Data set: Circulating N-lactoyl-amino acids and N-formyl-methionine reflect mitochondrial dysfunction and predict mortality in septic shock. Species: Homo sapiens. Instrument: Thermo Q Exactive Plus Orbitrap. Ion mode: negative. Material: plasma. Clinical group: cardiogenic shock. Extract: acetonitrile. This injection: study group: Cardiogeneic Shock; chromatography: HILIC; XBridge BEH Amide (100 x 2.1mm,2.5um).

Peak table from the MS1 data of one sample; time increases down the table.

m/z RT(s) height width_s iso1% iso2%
509.275 223 4.5e5 7 31 -
170.082 223 4.4e5 4 - -
125.991 223 4.1e5 4 - -
129.037 223 3.9e5 6 - -
77.016 223 3.8e5 14 - -
275.094 223 3.6e5 7 - -
196.047 223 3.5e5 5 - -
106.981 223 3.2e5 4 - -
217.035 223 3.1e5 6 - -
337.167 223 2.6e5 5 - -
152.002 223 2.5e5 5 - -
411.203 223 2.4e5 6 - -
220.115 223 2.3e5 3 - -
99.045 223 1.9e5 4 - -
186.114 223 1.9e5 5 - -
136.010 223 1.8e5 8 - -
313.093 223 1.5e5 5 - -
285.071 223 1.4e5 7 - -
361.151 223 1.4e5 8 - -
344.157 223 1.4e5 9 - -
92.975 223 1.2e5 19 - -
277.096 223 1.0e5 14 - -
115.004 223 9.4e4 17 - -
122.025 223 8.5e4 33 - -
208.062 223 8.4e4 11 - -
185.082 223 7.2e4 7 - -
335.102 223 7.1e4 9 - -
123.020 223 5.4e4 13 - -
156.030 223 5.1e4 13 - -
183.139 224 8.0e5 5 - -
180.034 224 7.3e5 5 - -
129.056 224 6.3e5 22 - -
144.030 224 4.8e5 5 - -
134.013 224 4.7e5 9 - -
231.992 224 3.0e5 5 - -
234.081 224 2.7e5 6 - -
98.036 224 2.2e5 9 - -
284.991 224 1.7e5 6 - -
249.061 224 1.7e5 7 - -
163.061 224 1.5e5 17 - -
323.134 224 1.5e5 9 - -
251.020 224 1.4e5 6 - -
389.103 224 1.3e5 5 - -
510.234 224 1.2e5 7 - -
189.004 224 9.7e4 5 - -
91.051 224 9.5e4 23 - -
305.151 224 9.4e4 6 - -
97.030 224 7.6e4 15 - -
297.027 224 7.5e4 6 - -
171.103 224 7.3e4 33 - -
593.335 224 5.5e4 7 - -
414.141 225 6.5e5 6 16 -
253.083 225 4.5e5 5 - -
330.919 225 4.3e5 5 23 -
158.046 225 4.0e5 5 - -
629.118 225 3.9e5 6 - -
287.123 225 2.8e5 6 - -
187.061 225 2.6e5 11 - -
312.909 225 2.2e5 12 - -
190.018 225 1.6e5 7 - -
222.044 225 1.5e5 5 - -
112.040 225 1.3e5 17 - -
321.155 225 1.2e5 11 - -
322.126 225 1.1e5 11 - -
259.130 225 1.1e5 6 - -
143.071 225 1.1e5 33 - -
72.009 225 9.8e4 51 - -
139.051 225 7.6e4 11 - -
124.040 225 6.9e4 21 - -
94.972 225 5.6e4 11 - -
305.055 226 8.9e5 8 11 -
479.229 226 5.6e5 6 23 -
322.093 226 5.2e5 5 - -
164.023 226 3.2e5 7 - -
196.073 226 2.4e5 5 - -
276.978 226 2.3e5 6 - -
246.008 226 2.0e5 4 - -
300.076 226 1.8e5 8 - -
260.096 226 1.6e5 7 - -
316.660 226 1.1e5 11 - -
359.135 226 9.3e4 12 - -
314.905 226 8.5e4 5 - -
206.017 226 8.1e4 9 - -
234.931 226 6.4e4 5 - -
250.982 226 5.8e4 19 - -
111.009 226 5.3e4 17 - -
233.084 227 8.8e5 7 - -
224.028 227 8.1e5 6 - -
100.004 227 7.8e5 6 - -
230.023 227 6.0e5 5 - -
137.987 227 5.2e5 5 - -
266.060 227 4.8e5 7 15 -
207.014 227 3.8e5 9 - -
210.932 227 3.7e5 7 - -
355.060 227 3.2e5 5 - -
236.103 227 2.9e5 7 - -
554.134 227 2.6e5 6 - -
259.013 227 2.3e5 7 - -
243.160 227 2.3e5 8 - -
391.209 227 2.1e5 7 - -
232.019 227 2.1e5 5 - -
375.006 227 2.0e5 5 - -
179.028 227 2.0e5 7 - -
226.023 227 1.8e5 4 - -
163.007 227 1.7e5 9 - -
253.145 227 1.6e5 7 - -
325.165 227 1.2e5 5 - -
500.279 227 1.1e5 5 - -
227.021 227 9.3e4 5 - -
209.934 227 8.8e4 5 - -
161.842 227 8.0e4 5 - -
162.842 228 8.8e5 7 - -
312.073 228 7.9e5 5 - -
164.840 228 6.3e5 8 - -
232.976 228 5.8e5 5 - -
194.906 228 4.7e5 6 - -
201.027 228 4.2e5 10 - -
108.902 228 4.0e5 14 - -
98.967 228 3.8e5 18 - -
166.835 228 2.9e5 8 - -
536.134 228 2.8e5 6 - -
110.899 228 2.8e5 12 - -
115.015 228 2.7e5 11 - -
267.045 228 2.6e5 7 - -
130.087 228 2.5e5 5 - -
182.950 228 2.4e5 11 - -
168.041 228 2.2e5 9 - -
232.087 228 1.9e5 7 - -
136.040 228 1.7e5 6 - -
168.832 228 1.6e5 5 - -
223.055 228 1.2e5 5 - -
173.093 228 1.1e5 6 - -
430.151 228 1.1e5 8 - -
204.088 228 1.1e5 10 - -
177.040 228 1.0e5 8 - -
289.189 228 9.3e4 5 - -
200.986 228 9.3e4 7 - -
169.834 228 8.4e4 16 - -
309.652 228 8.3e4 6 - -
314.151 228 7.5e4 13 - -
171.832 228 6.9e4 7 - -
116.929 230 1.0e6 8 - -
262.039 230 9.6e5 6 - -
150.887 230 7.2e5 8 - -
152.884 230 7.1e5 7 - -
443.146 230 6.2e5 8 22 -
220.971 230 4.9e5 8 - -
381.098 230 4.8e5 5 - -
132.900 230 4.6e5 6 - -
315.042 230 4.6e5 11 - -
197.046 230 4.5e5 7 - -
210.842 230 4.0e5 8 - -
539.250 230 3.8e5 4 - -
272.104 230 3.8e5 4 - -
193.035 230 3.5e5 6 - -
242.044 230 3.3e5 6 - -
266.804 230 3.3e5 6 - -
253.093 230 3.2e5 7 - -
158.021 230 2.8e5 10 - -
144.103 230 2.8e5 7 - -
154.881 230 2.5e5 7 - -
160.935 230 2.4e5 5 - -
144.012 230 2.3e5 5 - -
482.230 230 2.3e5 6 - -
284.775 230 2.0e5 6 - -
319.998 230 2.0e5 4 - -
407.112 230 1.9e5 4 - -
222.968 230 1.9e5 8 - -
371.104 230 1.9e5 8 - -
229.119 230 1.7e5 6 - -
533.239 230 1.5e5 5 - -
216.051 230 1.5e5 9 - -
329.088 230 1.5e5 5 - -
343.995 230 1.5e5 8 - -
303.050 230 1.4e5 5 - -
272.795 230 1.4e5 5 - -
328.104 230 1.3e5 6 - -
117.929 230 1.2e5 5 - -
227.104 230 1.2e5 6 - -
286.772 230 1.2e5 6 - -
166.984 230 1.2e5 15 - -
153.869 230 1.1e5 5 - -
248.064 230 1.1e5 13 - -
275.036 230 1.1e5 10 - -
442.141 230 1.0e5 12 - -
99.020 230 8.9e4 73 - -
167.837 230 8.8e4 20 - -
220.887 230 8.5e4 30 - -
386.146 230 8.0e4 8 - -
214.997 230 7.1e4 10 - -
261.001 230 7.1e4 5 - -
155.866 230 7.0e4 6 - -
196.843 230 5.7e4 12 - -
123.902 230 5.6e4 16 - -
121.051 231 8.2e5 8 - -
597.365 231 5.5e5 6 40 -
268.801 231 5.0e5 8 - -
231.045 231 4.2e5 6 - -
251.094 231 4.2e5 6 - -
159.024 231 3.7e5 6 - -
100.023 231 3.6e5 6 - -
270.798 231 3.4e5 7 - -
213.017 231 3.1e5 7 - -
147.047 231 2.9e5 7 - -
208.845 231 2.8e5 7 - -
173.045 231 2.1e5 8 - -
239.129 231 1.9e5 4 - -
212.839 231 1.8e5 8 - -
267.073 231 1.8e5 6 - -
235.068 231 1.5e5 6 - -
184.062 231 1.4e5 4 - -
277.110 231 1.2e5 12 - -
219.037 231 1.2e5 5 - -
355.069 231 1.2e5 5 - -
326.760 231 1.2e5 5 - -
328.757 231 1.1e5 5 - -
282.778 231 9.5e4 5 - -
250.098 231 8.9e4 5 - -
186.077 231 8.2e4 6 - -
233.155 231 7.0e4 6 - -
164.057 231 6.8e4 6 - -
226.816 231 6.8e4 5 - -
168.858 231 6.4e4 6 - -
298.042 232 1.0e6 6 - -
307.119 232 9.2e5 5 17 -
177.023 232 2.5e5 5 - -
295.121 232 2.4e5 5 - -
269.051 232 2.3e5 13 - -
345.165 232 1.3e5 6 40 -
225.113 232 1.3e5 5 - -
283.155 232 8.5e4 5 - -
191.073 232 8.1e4 8 - -
268.054 232 6.3e4 7 - -
127.040 232 4.9e4 11 - -
197.022 232 3.8e4 8 - -
118.051 233 8.5e5 6 - -
146.082 233 3.5e5 5 - -
225.098 233 2.4e5 8 - -
308.078 233 1.7e5 6 - -
223.061 233 1.3e5 5 - -
220.976 233 1.1e5 8 - -
339.147 233 9.2e4 7 - -
135.971 233 4.5e4 11 - -
102.038 233 4.4e4 11 - -
242.985 233 3.9e4 11 - -
87.045 234 7.4e5 6 - -
487.125 234 7.4e5 6 26 29
525.271 234 4.5e5 8 37 -
399.166 234 4.3e5 5 19 -
253.134 234 2.3e5 5 - -
251.129 234 1.5e5 7 - -
545.084 234 1.5e5 6 - -
492.162 234 1.2e5 4 - -
547.081 234 1.1e5 6 - -
611.344 234 8.5e4 5 - -
403.067 234 8.3e4 5 - -
109.041 234 7.5e4 19 - -
233.103 234 7.3e4 7 - -
208.083 234 5.5e4 6 - -
227.129 234 5.5e4 4 - -
605.040 234 4.7e4 6 - -
110.036 234 4.0e4 10 - -
354.120 236 6.7e5 5 16 -
231.064 236 6.4e5 7 8 34
195.087 236 5.5e5 7 9 -
422.077 236 2.8e5 6 - -
220.065 236 1.3e5 5 - -
323.081 236 1.2e5 5 - -
241.145 236 9.6e4 12 - -
467.228 236 8.4e4 5 - -
424.073 236 8.0e4 6 - -
261.088 236 7.3e4 7 - -
258.098 236 5.6e4 5 - -
173.082 236 5.4e4 11 - -
325.081 237 7.3e5 8 26 33
91.030 237 2.3e5 14 - -
444.058 237 2.3e5 7 22 38
229.144 237 1.2e5 6 - -
127.001 237 9.8e4 14 - -
170.057 237 8.0e4 6 - -
289.104 237 5.4e4 6 - -
361.223 237 3.8e4 5 - -
99.045 238 1.0e6 5 - -
375.963 238 2.4e5 6 - -
160.062 238 1.9e5 5 - -
143.035 238 1.4e5 6 - -
459.891 238 5.9e4 6 - -
136.077 238 5.0e4 7 - -
236.056 238 4.6e4 8 - -
441.213 238 4.2e4 5 - -
199.805 239 9.2e5 5 - -
232.976 239 3.1e5 8 - -
257.819 239 2.1e5 6 - -
255.822 239 2.0e5 9 - -
201.802 239 1.9e5 5 - -
162.839 239 1.8e5 7 - -
160.842 239 1.6e5 7 - -
323.161 239 1.0e5 7 - -
193.816 239 9.1e4 8 - -
74.962 239 8.9e4 9 - -
228.028 239 7.9e4 7 - -
273.092 239 6.6e4 6 - -
259.816 239 5.9e4 6 - -
359.138 239 5.6e4 6 - -
223.039 239 5.1e4 6 - -
164.836 239 4.7e4 5 - -
357.159 239 4.5e4 6 - -
132.921 239 4.3e4 7 - -
321.182 239 4.3e4 11 - -
131.071 241 3.1e5 6 - -
230.997 241 2.8e5 6 - -
99.007 241 1.4e5 11 - -
175.098 241 9.9e4 7 - -
302.108 241 9.5e4 7 - -
181.009 241 7.5e4 6 - -
156.965 241 5.5e4 6 - -
187.072 242 2.9e5 5 - -
209.013 242 1.9e5 5 - -
119.947 242 1.6e5 13 - -
209.045 242 1.2e5 5 - -
172.958 242 5.1e4 10 - -
520.140 242 4.0e4 5 - -
223.020 242 3.8e4 7 - -
243.018 243 1.0e6 5 - -
227.104 243 6.8e5 5 - -
225.065 243 3.2e5 8 - -
182.032 243 2.3e5 19 - -
283.023 243 7.5e4 5 - -
265.075 243 4.9e4 12 - -
541.266 244 9.4e5 6 32 -
116.050 244 4.4e5 7 - -
443.156 244 4.2e5 8 25 -
308.078 244 4.1e5 5 - -
285.086 244 3.8e5 8 - -
327.652 244 3.2e5 7 - -
319.000 244 3.1e5 6 - -
487.112 244 3.0e5 6 - -
429.154 244 3.0e5 6 - -
239.059 244 2.8e5 5 - -
320.997 244 1.9e5 7 - -
281.105 244 1.8e5 4 - -
93.035 245 9.3e5 5 - -
367.151 245 2.9e5 6 - -
204.080 245 1.9e5 8 - -
283.118 245 1.6e5 8 - -
315.096 245 1.5e5 5 - -
238.055 245 9.7e4 15 - -
373.102 245 8.6e4 12 - -
388.107 245 8.1e4 10 - -
289.986 245 7.6e4 10 - -
171.027 246 9.1e5 12 - -
207.058 246 8.0e5 6 - -
174.037 246 7.3e5 12 - -
263.092 246 5.0e5 6 - -
288.986 246 5.0e5 10 - -
208.935 246 3.0e5 14 - -
270.975 246 3.0e5 10 - -
165.069 246 2.8e5 6 - -
277.015 246 2.2e5 8 - -
359.080 246 1.9e5 6 - -
148.991 246 1.9e5 9 - -
220.022 246 1.8e5 6 - -
287.990 246 1.4e5 9 - -
272.098 246 1.4e5 8 - -
276.077 246 1.2e5 8 - -
209.067 246 1.2e5 21 - -
246.067 246 1.1e5 10 - -
276.085 246 9.5e4 9 - -
185.076 248 1.0e6 6 - -
328.140 248 9.8e5 5 - -
360.077 248 8.7e5 6 - -
227.032 248 8.5e5 5 - -
603.323 248 7.5e5 6 32 -
71.014 248 6.6e5 7 - -
260.082 248 6.4e5 7 18 39
147.030 248 6.3e5 11 - -
115.020 248 6.0e5 8 - -
93.039 248 6.0e5 7 - -
647.350 248 6.0e5 3 - -
206.067 248 5.9e5 8 - -
74.024 248 5.1e5 7 - -
593.335 248 5.0e5 6 37 -
222.030 248 4.4e5 6 - -
291.996 248 4.2e5 10 - -
118.031 248 4.1e5 10 - -
277.074 248 3.6e5 7 - -
246.075 248 3.5e5 8 - -
261.007 248 3.5e5 6 - -
425.147 248 3.2e5 6 - -
428.157 248 3.2e5 6 - -
280.084 248 3.1e5 7 - -
356.070 248 2.6e5 6 - -
273.986 248 2.5e5 9 - -
344.157 248 2.2e5 7 - -
195.066 248 1.8e5 6 - -
114.024 248 1.6e5 8 - -
235.045 248 1.6e5 10 - -
343.067 248 1.4e5 6 - -
265.036 248 1.3e5 7 - -
291.000 248 1.1e5 10 - -
